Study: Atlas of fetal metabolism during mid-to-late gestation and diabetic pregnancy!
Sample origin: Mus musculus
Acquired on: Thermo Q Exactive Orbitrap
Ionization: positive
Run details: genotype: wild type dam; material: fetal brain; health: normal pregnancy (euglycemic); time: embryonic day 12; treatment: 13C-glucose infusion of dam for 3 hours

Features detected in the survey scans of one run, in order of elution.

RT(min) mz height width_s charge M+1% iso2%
9.51 405.160 2.5e4 16 - - -
9.51 291.118 1.9e4 13 - - -
9.51 221.992 1.9e4 16 - - -
9.51 262.143 1.3e4 22 - - -
9.51 338.340 1.2e4 28 - - -
9.56 710.076 1.6e5 54 - - -
9.56 605.977 3.7e4 28 - - -
9.56 214.970 2.6e4 54 - - -
9.56 538.082 2.6e4 19 - - -
9.56 507.698 2.2e4 16 - - -
9.56 719.088 2.1e4 32 - - -
9.56 649.020 2.1e4 28 - - -
9.56 737.991 1.9e4 19 - - -
9.56 182.023 1.5e4 25 - - -
9.56 426.047 1.4e4 16 - - -
9.56 164.091 1.4e4 76 - - -
9.56 97.028 1.3e4 19 - - -
9.56 206.102 1.3e4 122 - - -
9.56 218.138 1.3e4 256 - - -
9.56 186.123 1.3e4 76 - - -
9.56 225.122 1.2e4 35 - - -
9.56 180.101 1.2e4 118 - - -
9.56 189.148 1.1e4 35 - - -
9.56 194.080 9.7e3 25 - - -
9.62 139.017 2.2e5 35 - - -
9.62 513.018 2.1e5 22 1 25 7
9.62 546.997 2.0e5 22 1 28 15
9.62 621.442 1.7e5 32 - - -
9.62 212.062 1.7e5 41 - - -
9.62 709.932 1.7e5 32 - - -
9.62 621.317 1.7e5 28 - - -
9.62 364.064 1.3e5 19 1 23 -
9.62 574.007 1.2e5 25 1 42 -
9.62 136.061 1.2e5 108 - - -
9.62 621.567 1.0e5 51 - - -
9.62 135.048 8.7e4 19 - - -
9.62 180.060 8.6e4 16 - - -
9.62 348.069 8.3e4 25 - - -
9.62 136.051 7.8e4 16 - - -
9.62 180.044 7.4e4 31 - - -
9.62 212.124 6.7e4 25 - - -
9.62 576.014 6.3e4 25 1 43 -
9.62 159.040 6.2e4 16 - - -
9.62 97.992 5.5e4 38 - - -
9.62 383.216 5.3e4 233 1 24 -
9.62 532.980 5.3e4 22 1 47 -
9.62 589.008 4.9e4 19 1 32 -
9.62 621.817 4.8e4 19 - - -
9.62 828.087 3.6e4 54 2 59 -
9.62 534.986 3.3e4 19 - - -
9.62 425.044 2.8e4 32 - - -
9.62 427.051 2.5e4 22 - - -
9.62 438.116 2.2e4 16 - - -
9.62 212.341 1.8e4 76 - - -
9.62 157.028 1.8e4 32 - - -
9.62 136.056 1.7e4 22 - - -
9.62 912.001 1.6e4 19 - - -
9.62 281.116 1.5e4 16 - - -
9.62 156.055 1.5e4 57 - - -
9.62 126.999 1.4e4 13 - - -
9.62 421.199 1.2e4 19 - - -
9.62 200.164 9.3e3 25 - - -
9.67 710.219 1.4e5 35 - - -
9.67 212.131 1.3e5 22 1 10 -
9.67 627.947 1.3e5 35 1 29 22
9.67 709.789 1.1e5 54 1 18 -
9.67 710.362 8.1e4 31 - - -
9.67 586.974 6.9e4 28 1 22 -
9.67 319.112 5.6e4 16 - - -
9.67 280.113 3.5e4 22 - - -
9.67 507.970 3.3e4 19 - - -
9.67 226.018 3.0e4 16 - - -
9.67 590.986 2.3e4 19 - - -
9.67 160.043 2.3e4 19 - - -
9.67 258.662 2.0e4 25 - - -
9.67 993.703 1.8e4 51 - - -
9.67 790.003 1.7e4 16 - - -
9.67 227.022 1.7e4 16 - - -
9.67 201.112 1.3e4 429 - - -
9.67 166.046 1.3e4 45 - - -
9.67 211.847 1.3e4 28 - - -
9.67 282.221 1.1e4 44 - - -
9.67 200.183 1.0e4 48 - - -
9.67 242.157 9.9e3 41 - - -
9.72 212.084 1.9e5 174 - - -
9.72 242.641 1.7e5 19 2 23 -
9.72 261.036 1.6e5 19 1 22 16
9.72 621.192 1.2e5 28 2 78 -
9.72 225.015 8.5e4 19 - - -
9.72 281.073 6.1e4 19 1 24 -
9.72 212.115 6.0e4 32 - - -
9.72 284.083 5.9e4 19 - - -
9.72 709.646 5.3e4 35 1 51 -
9.72 710.505 4.2e4 57 - - -
9.72 768.029 2.7e4 16 - - -
9.72 199.032 2.6e4 28 - - -
9.72 228.025 1.8e4 16 - - -
9.72 145.097 1.7e4 64 - - -
9.72 993.503 1.6e4 41 - - -
9.72 249.046 1.5e4 12 - - -
9.72 426.990 1.5e4 38 - - -
9.72 290.268 1.4e4 583 - - -
9.72 772.039 1.4e4 12 - - -
9.72 202.107 1.4e4 296 - - -
9.72 462.193 1.4e4 13 - - -
9.72 216.123 1.3e4 25 - - -
9.72 184.090 1.1e4 19 - - -
9.72 151.086 1.1e4 22 - - -
9.72 146.117 9.8e3 25 - - -
9.77 277.102 2.3e5 16 1 20 12
9.77 212.086 2.2e5 148 - - -
9.77 212.136 6.5e4 28 - - -
9.77 744.080 6.5e4 22 1 31 -
9.77 290.145 4.3e4 19 - - -
9.77 221.148 3.5e4 29 - - -
9.77 567.968 2.3e4 28 - - -
9.77 750.067 2.2e4 22 - - -
9.77 372.544 2.1e4 16 - - -
9.77 752.130 1.5e4 16 - - -
9.77 202.143 1.2e4 51 - - -
9.83 828.255 3.8e4 32 - - -
9.83 283.018 3.8e4 25 - - -
9.83 394.090 2.3e4 19 - - -
9.83 567.929 1.6e4 25 - - -
9.83 643.924 1.4e4 32 - - -
9.83 330.201 1.0e4 44 - - -
9.88 276.154 2.1e5 26 1 12 -
9.88 131.118 2.1e5 25 1 13 22
9.88 529.986 8.1e4 13 - - -
9.88 551.951 7.7e4 32 1 30 -
9.88 228.195 6.0e4 581 - - -
9.88 649.928 2.5e4 35 - - -
9.88 247.093 1.7e4 41 - - -
9.88 351.067 1.5e4 19 - - -
9.88 115.095 1.3e4 127 - - -
9.88 156.128 1.1e4 32 - - -
9.93 631.168 1.8e5 16 1 25 -
9.93 475.202 1.2e5 19 1 23 -
9.93 336.139 7.4e4 16 - - -
9.93 488.162 4.8e4 16 - - -
9.93 516.184 4.7e4 16 - - -
9.93 308.107 4.1e4 19 - - -
9.93 287.086 3.7e4 16 - - -
9.93 265.055 2.9e4 25 - - -
9.93 292.008 2.6e4 19 - - -
9.93 350.154 2.6e4 13 - - -
9.93 834.064 2.3e4 13 - - -
9.93 655.168 2.0e4 13 - - -
9.93 322.123 1.4e4 16 - - -
9.93 201.159 1.1e4 13 - - -
9.93 300.037 1.1e4 13 - - -
9.93 187.096 1.0e4 155 - - -
9.98 290.097 1.3e5 26 1 12 -
9.98 343.052 1.3e5 22 - - -
9.98 538.166 1.2e5 19 1 20 -
9.98 192.050 1.0e5 16 - - -
9.98 187.000 7.3e4 22 - - -
9.98 142.948 4.3e4 23 - - -
9.98 204.027 3.6e4 16 - - -
9.98 190.010 2.3e4 22 - - -
9.98 206.055 1.8e4 35 - - -
9.98 243.137 1.7e4 19 - - -
9.98 164.008 1.5e4 42 - - -
10.04 404.024 1.6e5 19 1 12 -
10.04 340.079 1.0e5 16 - - -
10.04 395.085 4.0e4 19 - - -
10.04 366.149 3.8e4 19 - - -
10.04 193.094 1.1e4 39 - - -
10.09 382.199 6.0e4 32 1 27 -
10.09 214.010 4.4e4 16 - - -
10.09 74.097 4.2e4 32 - - -
10.09 231.037 3.9e4 19 - - -
10.09 262.138 3.5e4 22 - - -
10.09 238.179 1.7e4 416 - - -
10.09 156.070 1.5e4 16 - - -
10.09 153.091 1.1e4 29 - - -
10.09 367.163 1.0e4 26 - - -
10.15 669.077 1.4e5 19 1 34 49
10.15 212.060 1.2e5 56 - - -
10.15 250.050 1.0e5 26 - - -
10.15 147.112 6.7e4 19 - - -
10.15 399.143 6.7e4 26 - - -
10.15 238.037 6.4e4 19 - - -
10.15 146.165 5.3e4 16 - - -
10.15 877.639 3.6e4 13 - - -
10.15 291.081 2.9e4 13 - - -
10.15 571.564 2.8e4 16 - - -
10.15 176.091 2.7e4 96 - - -
10.15 246.133 2.6e4 190 - - -
10.15 174.160 2.3e4 115 - - -
10.15 261.120 1.9e4 29 - - -
10.15 224.128 1.4e4 169 - - -
10.15 171.087 1.4e4 26 - - -
10.15 143.117 1.2e4 23 - - -
10.15 462.145 1.2e4 109 - - -
10.15 287.221 1.1e4 195 - - -
10.15 392.286 1.0e4 16 - - -
10.15 188.091 9.4e3 159 - - -
10.20 308.080 2.5e5 13 2 29 -
10.20 212.177 1.1e5 26 - - -
10.20 212.015 1.0e5 13 - - -
10.20 919.232 6.4e4 13 2 86 -
10.20 824.243 5.6e4 19 1 42 -
10.20 651.109 5.5e4 19 1 39 -
10.20 930.222 4.5e4 13 2 107 -
10.20 484.115 3.3e4 13 - - -
10.20 70.571 3.0e4 19 - - -
10.20 968.219 2.9e4 13 2 76 -
10.20 827.920 2.8e4 57 2 113 -
10.20 142.086 2.7e4 461 - - -
10.20 153.288 2.4e4 13 - - -
10.20 632.131 2.1e4 13 - - -
10.20 979.210 2.0e4 13 - - -
10.20 624.142 2.0e4 13 - - -
10.20 284.052 1.6e4 19 - - -
10.20 320.108 1.5e4 16 - - -
10.20 184.140 1.4e4 13 - - -
10.20 754.175 1.3e4 16 - - -
10.20 171.120 1.3e4 16 - - -
10.20 115.075 1.2e4 118 - - -
10.20 111.117 1.1e4 103 - - -
10.25 537.097 1.2e5 16 2 37 -
10.25 277.102 1.0e5 16 - - -
10.25 104.135 7.9e4 26 - - -
10.25 590.087 7.7e4 19 1 33 -
10.25 104.117 6.4e4 19 - - -
10.25 212.010 4.7e4 26 - - -
10.25 657.121 4.3e4 19 - - -
10.25 355.017 3.9e4 16 - - -
10.25 372.044 1.9e4 13 - - -
10.25 203.227 1.6e4 16 - - -
10.25 218.149 1.6e4 29 - - -
10.25 180.086 1.4e4 84 - - -
10.25 439.209 1.4e4 35 - - -
10.25 129.066 1.0e4 178 - - -
10.25 198.123 9.7e3 36 - - -
10.31 746.096 1.2e5 19 1 27 15
10.31 104.118 8.4e4 36 - - -
10.31 104.103 7.2e4 20 - - -
10.31 273.147 6.7e4 29 - - -
10.31 104.078 6.2e4 23 - - -
10.31 105.104 5.3e4 13 - - -
10.31 204.147 4.8e4 26 - - -
10.31 556.136 3.8e4 13 - - -
10.31 195.025 2.7e4 19 - - -
10.31 206.151 2.7e4 30 - - -
10.31 188.115 2.7e4 13 - - -
10.31 212.140 1.4e4 32 - - -
10.31 134.966 1.4e4 13 - - -
10.31 749.077 1.3e4 19 - - -
10.36 711.124 2.3e5 16 1 28 17
10.36 263.086 2.2e5 16 1 13 -
10.36 612.125 1.4e5 16 - - -
10.36 733.106 8.8e4 19 1 30 -
10.36 245.076 3.8e4 16 - - -
10.36 342.201 2.6e4 96 - - -
10.36 203.142 2.2e4 19 - - -
10.36 301.151 2.2e4 16 - - -
10.36 300.191 1.6e4 20 - - -
10.41 203.183 2.7e4 42 - - -
10.41 148.096 2.2e4 46 - - -
10.41 467.995 1.8e4 23 - - -
10.41 168.989 1.7e4 16 - - -
10.47 104.079 1.5e5 23 - - -
10.47 248.076 1.5e5 20 1 8 -
10.47 104.095 1.4e5 23 - - -
10.47 142.938 7.7e4 16 - - -
10.47 249.071 6.3e4 20 - - -
10.47 137.983 4.0e4 13 - - -
10.47 397.101 2.9e4 20 - - -
10.47 244.023 2.2e4 13 - - -
10.47 176.961 1.6e4 20 - - -
10.47 116.107 1.0e4 24 - - -
10.52 104.104 8.9e4 17 - - -
10.52 104.100 5.7e4 20 - - -
10.52 212.075 5.7e4 37 - - -
10.52 212.117 5.5e4 27 - - -
10.52 104.122 1.8e4 30 - - -
10.58 117.102 7.9e4 24 - - -
10.58 621.938 4.0e4 20 1 34 -
10.58 104.113 3.8e4 23 - - -
10.58 212.180 3.0e4 40 - - -
10.58 599.977 9.6e3 17 - - -
10.64 444.030 2.4e5 20 1 18 11
10.64 523.970 2.3e5 24 1 30 14
10.64 506.943 1.5e5 20 1 40 19
10.64 505.010 1.4e5 20 1 46 -
10.64 506.957 1.3e5 34 - - -
10.64 507.017 1.0e5 20 1 28 11
10.64 487.984 4.2e4 20 1 42 -
10.64 541.980 4.0e4 20 - - -
10.64 563.947 3.9e4 27 1 28 -
10.64 489.991 3.0e4 20 - - -
10.64 552.986 2.5e4 24 - - -
10.64 466.012 2.3e4 24 - - -
10.64 97.028 1.7e4 20 - - -
10.64 528.924 1.6e4 24 - - -
10.64 540.996 1.6e4 14 - - -
10.64 447.040 1.6e4 20 - - -
10.64 397.164 1.4e4 33 - - -
10.64 561.967 1.3e4 14 - - -
10.64 509.967 1.3e4 27 - - -
10.64 449.047 1.3e4 14 - - -
10.64 264.053 1.2e4 34 - - -
10.64 519.027 1.1e4 17 - - -
10.64 284.196 9.8e3 47 - - -
10.64 415.209 8.2e3 117 - - -
10.64 103.087 7.9e3 110 - - -
10.70 193.034 1.3e5 20 1 19 20
10.70 564.996 9.1e4 24 1 31 23
10.70 213.070 8.8e4 17 - - -
10.70 240.141 6.1e4 578 - - -
10.70 524.954 5.7e4 24 - - -
10.70 265.111 5.4e4 40 - - -
10.70 698.969 5.1e4 17 1 60 49
10.70 310.007 3.4e4 17 - - -
10.70 990.911 3.0e4 17 1 60 -
10.70 214.074 2.9e4 17 - - -
10.70 569.951 2.7e4 30 1 43 -
10.70 604.918 2.5e4 24 - - -
10.70 526.980 2.3e4 20 1 48 -
10.70 139.002 2.1e4 17 - - -
10.70 985.967 2.0e4 14 - - -
10.70 528.986 1.8e4 14 - - -
10.70 257.168 1.8e4 178 - - -
10.70 422.034 1.6e4 27 - - -
10.70 192.050 1.6e4 17 - - -
10.70 522.930 1.5e4 17 - - -
10.70 508.964 1.4e4 37 - - -
10.70 129.018 1.4e4 13 - - -
10.70 238.091 1.2e4 13 - - -
10.70 186.112 9.8e3 130 - - -
10.70 97.026 8.3e3 17 - - -
10.70 204.086 7.9e3 37 - - -
10.75 297.056 1.6e5 27 1 31 24
10.75 212.105 1.2e5 57 - - -
10.75 264.070 9.4e4 17 - - -
10.75 256.029 6.8e4 23 1 24 22
10.75 147.028 6.2e4 20 - - -
10.75 296.097 5.3e4 23 - - -
10.75 224.076 3.8e4 23 - - -
10.75 175.023 3.2e4 20 - - -
10.75 407.042 2.9e4 14 - - -
10.75 274.040 2.8e4 23 - - -
10.75 205.129 2.4e4 27 - - -
10.75 606.082 2.3e4 17 - - -
10.75 297.100 2.1e4 20 - - -
10.75 720.951 1.5e4 13 - - -
10.75 300.065 1.4e4 20 - - -
10.75 298.103 1.3e4 23 - - -
10.75 104.059 1.0e4 133 - - -
10.75 330.201 9.3e3 104 - - -
10.75 137.065 8.9e3 33 - - -
10.81 230.989 1.1e5 23 1 23 18
10.81 218.025 4.3e4 23 - - -
10.81 212.052 4.1e4 20 - - -
10.81 356.056 3.2e4 17 - - -
10.81 368.040 2.6e4 20 - - -
10.81 528.940 1.9e4 44 - - -
10.81 286.052 1.7e4 14 - - -
10.81 219.029 1.6e4 17 - - -
10.81 313.033 1.1e4 20 - - -
10.81 354.006 9.7e3 20 - - -
10.86 250.037 3.6e4 54 - - -
10.86 236.997 3.3e4 44 - - -
10.86 278.011 2.0e4 44 - - -
10.86 264.158 1.0e4 113 - - -
10.86 172.169 7.5e3 27 - - -
10.92 341.002 1.1e5 27 1 29 20
10.92 347.022 2.9e4 27 - - -
10.92 344.012 2.8e4 27 - - -
10.92 189.123 8.7e3 13 - - -
10.92 338.340 7.3e3 106 - - -
10.97 505.958 1.4e5 27 - - -
10.97 212.013 9.6e4 54 - - -
10.97 546.985 7.9e4 27 - - -
10.97 522.986 5.8e4 27 1 22 -
10.97 505.973 4.0e4 27 - - -
10.97 322.991 3.3e4 27 1 34 -
10.97 507.961 3.1e4 41 - - -
10.97 362.984 3.0e4 59 1 27 -
10.97 603.934 2.3e4 24 - - -
10.97 501.017 1.6e4 17 - - -
10.97 489.006 1.2e4 17 - - -
10.97 625.918 1.1e4 28 - - -
10.97 270.180 1.1e4 107 - - -
10.97 262.143 1.1e4 451 - - -
10.97 562.963 1.1e4 17 - - -
10.97 697.985 1.1e4 14 - - -
10.97 243.025 1.1e4 24 - - -
10.97 112.051 1.0e4 123 - - -
10.97 216.123 1.0e4 30 - - -
10.97 185.153 9.4e3 149 - - -
10.97 151.086 9.0e3 127 - - -
10.97 529.941 8.5e3 17 - - -
10.97 384.966 8.2e3 41 - - -
10.97 551.952 7.2e3 76 - - -
10.97 239.004 6.7e3 27 - - -
11.03 263.086 4.1e4 17 - - -
11.03 527.939 3.7e4 27 - - -
